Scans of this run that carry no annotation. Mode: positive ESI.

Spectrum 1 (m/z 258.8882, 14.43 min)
80.946|8 / 90.976|100 / 107.049|13 / 122.980|10 / 123.938|11 / 129.064|13 / 134.099|13 / 189.056|9 / 190.904|16 / 190.976|12 / 191.900|7 / 191.924|4 / 199.079|7 / 202.086|9 / 203.093|6 / 205.043|9 / 215.143|12 / 226.059|6 / 243.058|7 / 257.128|16 / 257.171|32

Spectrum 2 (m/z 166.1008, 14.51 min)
83.058|17 / 84.059|8 / 98.066|9 / 108.011|13 / 108.067|14 / 109.075|10 / 121.091|6 / 124.071|7 / 124.089|31 / 125.079|13 / 126.155|5 / 138.099|10 / 148.086|8 / 149.070|5 / 166.098|100

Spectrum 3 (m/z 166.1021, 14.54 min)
106.903|7 / 124.041|17 / 124.092|27 / 124.109|15 / 125.083|58 / 125.109|9 / 125.980|9 / 148.089|17 / 149.082|30 / 166.106|100

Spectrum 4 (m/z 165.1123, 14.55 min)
83.059|4 / 111.097|4 / 118.971|10 / 121.067|6 / 122.101|7 / 123.090|7 / 124.085|20 / 125.080|15 / 133.974|4 / 148.092|6 / 149.096|4 / 165.111|100

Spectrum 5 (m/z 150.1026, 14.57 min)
80.947|23 / 82.944|5 / 92.053|7 / 108.053|13 / 110.060|4 / 111.091|6 / 122.095|7 / 132.103|8 / 133.074|5 / 134.079|5 / 134.093|4 / 135.088|3 / 137.093|5 / 150.101|100

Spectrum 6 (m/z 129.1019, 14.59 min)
85.039|17 / 88.074|8 / 118.968|9 / 129.104|100

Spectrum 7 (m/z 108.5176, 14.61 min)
75.095|100 / 79.055|93 / 99.515|82

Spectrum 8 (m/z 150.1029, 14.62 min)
105.033|6 / 108.889|5 / 111.089|7 / 123.063|10 / 150.100|100

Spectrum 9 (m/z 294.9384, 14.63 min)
80.948|54 / 90.962|26 / 90.977|54 / 97.100|24 / 107.043|45 / 109.100|24 / 111.924|30 / 156.171|26 / 158.962|25 / 163.881|24 / 169.882|21 / 170.870|26 / 181.917|21 / 191.865|22 / 196.889|31 / 212.861|23 / 226.953|100 / 228.889|37 / 239.886|34 / 252.842|16 / 252.903|49 / 253.947|23 / 254.283|86 / 259.940|32 / 269.897|22 / 288.870|34 / 289.904|34

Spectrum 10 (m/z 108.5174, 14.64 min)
87.006|42 / 96.011|12 / 97.009|28 / 97.947|20 / 98.014|100 / 98.130|10 / 98.957|15 / 106.014|39

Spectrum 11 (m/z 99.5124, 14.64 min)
78.999|5 / 83.084|2 / 88.004|21 / 88.025|3 / 88.992|2 / 89.003|3 / 89.067|3 / 94.935|2 / 96.987|2 / 97.009|100 / 97.975|3 / 98.006|16

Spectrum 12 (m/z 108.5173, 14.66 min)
78.000|3 / 79.001|4 / 85.009|4 / 87.003|27 / 88.003|15 / 89.007|7 / 95.014|7 / 95.031|4 / 96.010|35 / 97.010|15 / 97.989|4 / 98.014|100 / 98.127|4 / 100.004|5 / 105.016|7 / 106.019|9 / 107.017|16

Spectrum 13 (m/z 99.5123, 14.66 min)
79.001|5 / 87.003|4 / 88.004|42 / 89.002|2 / 92.949|3 / 96.009|2 / 97.009|100 / 97.071|2 / 97.106|2 / 98.008|11

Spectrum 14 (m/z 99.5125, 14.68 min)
77.998|5 / 79.017|3 / 87.003|6 / 88.005|18 / 88.022|3 / 88.043|3 / 88.099|3 / 89.004|3 / 92.949|4 / 96.010|13 / 97.009|100 / 97.028|13 / 97.972|3 / 98.006|19

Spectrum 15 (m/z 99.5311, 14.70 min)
74.937|5 / 78.997|3 / 79.015|5 / 87.004|43 / 88.004|23 / 88.023|22 / 88.998|4 / 90.949|17 / 92.947|3 / 93.002|4 / 96.010|57 / 97.010|100 / 97.029|18 / 98.004|6

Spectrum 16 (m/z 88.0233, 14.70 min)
82.998|94 / 86.006|100

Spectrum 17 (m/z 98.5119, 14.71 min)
78.003|3 / 79.019|6 / 86.009|2 / 87.004|100 / 87.055|3 / 88.022|8 / 90.007|3 / 90.947|2 / 95.033|3 / 96.009|96 / 96.107|3 / 97.009|23

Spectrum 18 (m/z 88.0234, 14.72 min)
78.000|50 / 86.006|100

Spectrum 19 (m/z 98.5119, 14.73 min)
77.999|3 / 86.008|8 / 87.005|75 / 87.027|4 / 90.949|3 / 91.012|2 / 94.917|2 / 96.009|100 / 96.074|3 / 97.012|5

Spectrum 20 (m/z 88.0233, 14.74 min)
76.995|18 / 77.999|42 / 81.922|12 / 86.005|100

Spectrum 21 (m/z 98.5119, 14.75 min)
86.008|4 / 87.004|75 / 88.004|6 / 90.948|5 / 95.010|7 / 96.009|100 / 97.010|6

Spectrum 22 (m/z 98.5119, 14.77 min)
78.000|4 / 86.007|4 / 87.004|84 / 90.947|4 / 95.011|4 / 96.009|100 / 97.009|3

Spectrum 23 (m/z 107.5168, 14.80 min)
85.947|7 / 86.006|48 / 86.069|7 / 87.006|31 / 92.954|9 / 95.012|100 / 96.010|39 / 97.953|7 / 98.014|15

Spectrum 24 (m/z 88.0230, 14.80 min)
74.937|5 / 78.000|64 / 82.996|18 / 86.006|100

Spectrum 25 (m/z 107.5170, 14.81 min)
77.998|7 / 79.019|5 / 86.006|100 / 87.908|10 / 89.027|8 / 95.012|79 / 96.009|19 / 100.079|10 / 102.925|13 / 104.013|11 / 105.013|19

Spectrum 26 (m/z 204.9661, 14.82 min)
106.038|11 / 107.080|8 / 108.958|12 / 109.104|11 / 113.961|18 / 114.977|14 / 129.067|8 / 131.972|24 / 132.994|8 / 135.990|8 / 137.971|8 / 138.069|12 / 155.873|10 / 155.982|9 / 160.019|10 / 162.014|14 / 163.973|12 / 170.042|8 / 172.025|33 / 173.074|7 / 174.988|12 / 181.022|21 / 181.952|14 / 184.052|12 / 185.058|42 / 192.037|100 / 192.956|9 / 193.961|12 / 197.934|9 / 200.967|10 / 202.895|9 / 203.026|8 / 204.963|19

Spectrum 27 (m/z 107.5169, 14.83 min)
80.940|9 / 86.007|70 / 87.005|31 / 95.011|100 / 95.030|16 / 97.953|10 / 98.015|30 / 98.946|10 / 99.014|13 / 102.971|13 / 104.018|28 / 104.035|14 / 105.014|16

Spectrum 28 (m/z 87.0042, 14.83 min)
77.999|68 / 87.005|100

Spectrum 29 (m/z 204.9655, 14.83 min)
100.939|16 / 105.033|27 / 115.968|18 / 124.997|16 / 128.953|31 / 132.970|18 / 135.024|20 / 135.967|13 / 139.985|24 / 146.961|18 / 153.052|16 / 153.959|14 / 160.013|73 / 161.036|14 / 163.095|18 / 163.940|15 / 167.982|27 / 169.017|18 / 170.040|28 / 171.095|15 / 172.027|88 / 174.985|18 / 176.975|13 / 178.968|29 / 181.027|16 / 181.950|31 / 183.037|41 / 185.059|53 / 186.958|34 / 187.094|15 / 191.058|15 / 192.036|100 / 197.006|14 / 204.966|22

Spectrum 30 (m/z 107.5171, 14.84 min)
86.006|100 / 87.002|22 / 88.003|7 / 93.016|12 / 95.011|80 / 96.008|31 / 97.007|10 / 97.028|9 / 98.014|17 / 99.012|7 / 100.027|7 / 104.034|3

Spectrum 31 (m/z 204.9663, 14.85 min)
105.033|9 / 110.967|8 / 113.968|9 / 116.972|8 / 128.837|11 / 129.942|7 / 130.072|11 / 141.952|7 / 155.003|12 / 158.010|10 / 158.076|11 / 160.016|34 / 161.024|8 / 163.936|7 / 164.946|7 / 169.026|9 / 170.043|10 / 172.028|26 / 174.957|11 / 175.041|9 / 178.027|8 / 179.957|11 / 183.030|8 / 185.058|12 / 186.106|7 / 186.949|11 / 188.045|14 / 191.058|10 / 192.039|100 / 194.980|9 / 202.059|10 / 202.980|7 / 203.178|10 / 204.966|14

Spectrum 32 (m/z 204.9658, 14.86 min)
96.931|11 / 105.033|28 / 114.970|16 / 117.934|11 / 128.950|23 / 135.943|27 / 138.985|14 / 149.009|12 / 149.132|17 / 159.008|18 / 159.987|12 / 160.016|76 / 160.052|12 / 161.038|10 / 163.088|16 / 163.940|10 / 165.071|13 / 172.030|12 / 175.038|12 / 175.989|10 / 180.950|13 / 181.951|23 / 182.902|10 / 183.037|14 / 184.082|15 / 185.058|32 / 186.958|30 / 187.034|16 / 188.047|29 / 188.882|22 / 189.061|13 / 190.959|18 / 192.015|19 / 192.039|100

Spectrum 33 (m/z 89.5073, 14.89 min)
78.000|6 / 86.006|6 / 87.004|100

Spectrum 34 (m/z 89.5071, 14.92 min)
78.000|3 / 86.006|3 / 87.004|100

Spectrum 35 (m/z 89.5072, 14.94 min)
86.005|4 / 87.004|100

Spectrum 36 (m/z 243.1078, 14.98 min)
81.100|8 / 91.054|10 / 103.055|17 / 105.072|14 / 115.053|10 / 128.065|15 / 131.022|11 / 131.047|38 / 132.052|9 / 137.896|12 / 141.068|10 / 143.050|10 / 155.067|13 / 159.054|12 / 164.055|12 / 168.059|10 / 171.040|7 / 171.080|7 / 173.061|29 / 175.036|32 / 177.053|8 / 185.060|21 / 186.801|10 / 187.040|23 / 188.047|13 / 189.053|100 / 190.063|10 / 200.084|10 / 200.987|7 / 201.031|7 / 201.058|37 / 203.037|11 / 208.883|13 / 213.053|17 / 227.061|9 / 227.928|11

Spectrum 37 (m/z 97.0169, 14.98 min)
77.999|9 / 86.007|20 / 87.005|100 / 88.006|5 / 89.999|4 / 90.948|31 / 94.013|6

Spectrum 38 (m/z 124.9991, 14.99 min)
84.960|100 / 90.947|13 / 96.995|7 / 99.947|14 / 100.943|7 / 102.969|14 / 108.958|22 / 113.962|21 / 116.973|28

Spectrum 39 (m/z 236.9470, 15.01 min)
131.919|7 / 133.972|10 / 150.913|9 / 154.022|7 / 160.874|6 / 160.908|9 / 161.908|11 / 166.932|14 / 167.921|5 / 168.927|39 / 169.932|27 / 179.928|9 / 180.978|6 / 186.932|25 / 195.910|18 / 200.911|12 / 201.899|5 / 201.918|6 / 203.938|37 / 204.944|28 / 206.942|11 / 211.927|12 / 213.922|100 / 214.923|9 / 219.937|6 / 230.956|7 / 231.934|45 / 232.947|8 / 233.902|12 / 234.902|6 / 234.946|5

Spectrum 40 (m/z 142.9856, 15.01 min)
84.961|19 / 88.933|12 / 90.938|5 / 90.952|6 / 92.950|9 / 97.030|7 / 97.970|63 / 102.012|6 / 103.997|10 / 113.935|8 / 113.963|67 / 115.981|6 / 116.085|6 / 116.966|6 / 118.942|8 / 121.965|10 / 122.020|16 / 126.974|11 / 128.939|6 / 131.918|6 / 131.975|100 / 133.970|8 / 136.954|15 / 137.955|8 / 142.985|8

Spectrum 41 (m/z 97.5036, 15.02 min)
74.938|4 / 78.000|4 / 86.007|8 / 87.005|100 / 88.001|7 / 90.950|19 / 91.946|3 / 95.011|4

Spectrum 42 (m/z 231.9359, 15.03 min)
84.958|10 / 113.962|9 / 120.089|10 / 130.069|17 / 148.044|10 / 154.074|10 / 158.066|8 / 168.925|9 / 170.965|8 / 171.929|8 / 172.037|10 / 175.034|10 / 176.029|8 / 177.926|9 / 183.928|6 / 184.940|7 / 186.936|13 / 188.039|13 / 188.958|10 / 189.951|10 / 192.910|8 / 194.946|7 / 196.054|6 / 208.920|6 / 208.944|21 / 209.953|22 / 210.934|12 / 212.955|8 / 213.925|9 / 214.057|10 / 226.948|13 / 227.926|9 / 227.969|8 / 228.925|10 / 229.084|13 / 230.090|100

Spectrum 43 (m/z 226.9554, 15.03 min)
91.053|15 / 114.969|15 / 116.065|7 / 116.976|8 / 117.067|7 / 117.960|7 / 117.979|10 / 118.945|9 / 128.063|10 / 128.955|7 / 135.944|12 / 136.954|18 / 141.958|11 / 142.959|8 / 145.932|32 / 146.961|10 / 152.065|7 / 153.068|9 / 155.085|7 / 157.153|7 / 159.963|7 / 163.937|54 / 164.944|9 / 165.942|7 / 171.042|10 / 175.036|24 / 179.956|12 / 181.949|100 / 182.983|7 / 184.970|17 / 186.955|56 / 189.055|7 / 201.055|13 / 204.966|41 / 205.906|11 / 213.054|10

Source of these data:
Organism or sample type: Citrus sinensis
Acquired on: maXis 4G
Preparation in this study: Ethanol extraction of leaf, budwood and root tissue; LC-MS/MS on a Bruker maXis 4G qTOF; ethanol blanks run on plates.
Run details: material: Roots; genotype: rootstock Sour Orange; strain: Parson Brown scion; setting: orchard grove; disease rating: 3; extract: ethanol; health: Sick
Dataset: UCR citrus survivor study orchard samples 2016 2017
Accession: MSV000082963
